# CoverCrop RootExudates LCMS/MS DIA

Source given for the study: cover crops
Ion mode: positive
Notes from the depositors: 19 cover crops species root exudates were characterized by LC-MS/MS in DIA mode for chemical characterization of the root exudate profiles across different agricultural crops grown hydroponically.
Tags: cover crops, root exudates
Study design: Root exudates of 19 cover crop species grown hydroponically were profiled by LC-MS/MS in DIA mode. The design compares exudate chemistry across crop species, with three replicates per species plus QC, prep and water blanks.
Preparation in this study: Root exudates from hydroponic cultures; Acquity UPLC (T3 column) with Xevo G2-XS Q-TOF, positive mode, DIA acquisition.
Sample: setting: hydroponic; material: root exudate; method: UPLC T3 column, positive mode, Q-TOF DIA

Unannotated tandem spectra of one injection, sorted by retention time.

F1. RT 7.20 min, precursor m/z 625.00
{"MZ": [84.960,149.024,201.047,207.065,214.254,229.048,265.108,279.094,280.207,284.237,286.254,298.253,331.152,341.172,353.159,403.223,425.160,438.226,485.301,486.305,511.159,519.184,520.187,543.343,554.298,554.800,555.301,573.288],
 "I": [0.20,0.35,0.21,0.46,0.76,0.15,0.37,0.22,0.14,0.18,0.45,0.25,0.31,0.19,0.72,0.23,0.23,0.14,0.93,0.26,0.20,0.68,0.14,0.43,1.00,0.49,0.21,0.33]}

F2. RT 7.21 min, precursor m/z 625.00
{"MZ": [84.960,149.024,201.047,207.065,214.253,265.108,279.093,280.206,284.237,286.253,298.253,331.151,341.173,353.159,403.223,425.160,438.226,485.301,486.304,511.158,513.267,519.184,520.188,543.342,544.345,554.297,554.799,573.288],
 "I": [0.11,0.19,0.11,0.22,0.29,0.19,0.12,0.07,0.09,0.22,0.15,0.16,0.09,0.21,0.27,0.12,0.08,1.00,0.29,0.14,0.21,0.34,0.08,0.48,0.15,0.27,0.17,0.11]}

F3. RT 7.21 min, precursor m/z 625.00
{"MZ": [84.960,149.024,201.047,207.066,214.253,265.108,279.094,280.206,284.238,286.253,298.253,331.152,341.172,353.161,403.223,425.160,438.224,473.145,485.301,486.304,511.157,513.267,514.270,519.184,520.187,543.343,544.345,554.297],
 "I": [0.08,0.14,0.08,0.18,0.14,0.14,0.10,0.06,0.07,0.18,0.13,0.10,0.06,0.09,0.27,0.07,0.07,0.06,1.00,0.30,0.17,0.46,0.11,0.30,0.06,0.50,0.15,0.11]}

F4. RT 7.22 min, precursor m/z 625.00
{"MZ": [84.960,119.086,149.023,201.047,207.066,214.253,265.107,279.094,280.206,284.237,286.253,298.253,331.154,403.222,438.226,454.220,485.301,486.304,511.158,512.161,513.267,514.271,519.184,520.188,531.260,543.343,544.345,617.314],
 "I": [0.10,0.07,0.18,0.13,0.22,0.08,0.15,0.11,0.07,0.08,0.20,0.16,0.09,0.27,0.09,0.07,1.00,0.28,0.28,0.07,0.90,0.23,0.35,0.08,0.09,0.47,0.15,0.09]}

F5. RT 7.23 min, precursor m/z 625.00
{"MZ": [84.960,149.024,201.047,207.066,265.108,268.207,279.094,280.207,286.253,298.253,327.196,403.223,438.225,454.220,485.301,486.305,511.157,511.270,513.267,514.271,519.184,520.187,531.257,543.343,544.347,573.288,576.310,617.315],
 "I": [0.11,0.17,0.12,0.23,0.16,0.09,0.12,0.09,0.21,0.18,0.09,0.16,0.11,0.15,0.58,0.17,0.30,0.10,1.00,0.25,0.37,0.09,0.15,0.27,0.09,0.09,0.11,0.09]}

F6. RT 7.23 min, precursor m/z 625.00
{"MZ": [84.960,149.023,201.047,207.066,254.191,265.108,268.207,279.094,286.253,298.253,299.184,403.221,438.226,454.220,485.300,505.335,511.158,511.268,513.267,514.272,519.185,520.188,531.258,543.343,573.290,576.311,576.813,617.315],
 "I": [0.15,0.21,0.15,0.29,0.11,0.20,0.11,0.14,0.29,0.23,0.25,0.12,0.16,0.29,0.33,0.11,0.30,0.29,1.00,0.25,0.47,0.11,0.22,0.17,0.23,0.41,0.21,0.11]}

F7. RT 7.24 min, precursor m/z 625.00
{"MZ": [84.960,149.024,201.047,207.066,254.192,265.108,268.207,279.094,286.253,298.254,299.185,301.189,438.225,454.220,505.333,511.157,511.267,512.270,513.268,514.271,519.183,531.258,569.200,573.289,576.311,576.813,577.314,617.315],
 "I": [0.24,0.32,0.25,0.41,0.17,0.31,0.18,0.26,0.43,0.31,0.76,0.18,0.27,0.44,0.21,0.26,0.84,0.24,0.83,0.20,0.64,0.24,0.22,0.47,1.00,0.55,0.23,0.19]}

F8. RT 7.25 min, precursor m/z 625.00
{"MZ": [84.960,91.054,149.024,201.047,207.065,265.108,279.093,281.100,286.253,298.253,299.185,300.190,438.226,453.174,454.219,505.335,511.267,512.270,513.268,519.183,519.311,569.199,573.290,576.310,576.813,577.314,609.158,617.314],
 "I": [0.19,0.14,0.22,0.21,0.28,0.25,0.20,0.16,0.38,0.25,0.89,0.14,0.26,0.24,0.26,0.19,1.00,0.28,0.35,0.47,0.15,0.20,0.36,0.88,0.53,0.21,0.20,0.21]}

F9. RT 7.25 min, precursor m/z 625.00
{"MZ": [84.960,149.024,172.170,201.047,207.066,228.269,265.108,279.094,281.100,286.253,298.253,299.186,367.137,438.226,439.229,453.173,505.334,511.267,512.270,513.271,519.184,519.313,569.201,573.291,576.311,576.813,609.158,617.315],
 "I": [0.18,0.21,0.20,0.19,0.28,0.32,0.26,0.20,0.24,0.35,0.25,0.86,0.16,0.51,0.15,0.35,0.24,1.00,0.29,0.16,0.43,0.16,0.24,0.28,0.62,0.36,0.24,0.27]}

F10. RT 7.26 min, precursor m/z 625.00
{"MZ": [84.960,149.024,172.170,201.046,207.066,228.269,254.192,265.107,279.094,281.100,286.253,298.253,299.187,394.200,438.225,439.229,453.173,505.334,511.267,512.270,519.184,519.311,569.200,573.289,576.311,576.812,609.158,617.313],
 "I": [0.16,0.21,0.20,0.18,0.26,0.45,0.15,0.25,0.17,0.24,0.36,0.25,0.60,0.15,1.00,0.27,0.37,0.25,0.72,0.20,0.35,0.16,0.30,0.16,0.32,0.16,0.23,0.24]}

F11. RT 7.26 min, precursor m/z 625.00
{"MZ": [84.960,91.055,149.023,172.170,201.047,207.066,228.269,236.144,265.107,279.094,281.099,286.253,298.253,299.188,394.199,438.225,439.229,453.173,505.334,511.158,511.267,519.184,519.311,569.200,573.289,576.309,609.158,617.314],
 "I": [0.11,0.08,0.13,0.08,0.13,0.16,0.26,0.08,0.15,0.13,0.11,0.18,0.13,0.20,0.14,1.00,0.27,0.17,0.18,0.11,0.23,0.18,0.11,0.21,0.09,0.09,0.12,0.10]}

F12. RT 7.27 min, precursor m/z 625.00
{"MZ": [84.960,91.054,149.024,201.047,207.065,228.269,236.143,242.284,265.108,279.093,286.253,298.253,299.189,394.199,438.225,439.228,453.173,505.335,511.158,511.267,519.183,519.312,569.200,569.257,570.203,573.287,609.158,617.315],
 "I": [0.09,0.06,0.13,0.09,0.16,0.16,0.09,0.10,0.14,0.09,0.15,0.12,0.08,0.14,1.00,0.25,0.08,0.20,0.21,0.10,0.12,0.09,0.23,0.11,0.07,0.08,0.09,0.07]}
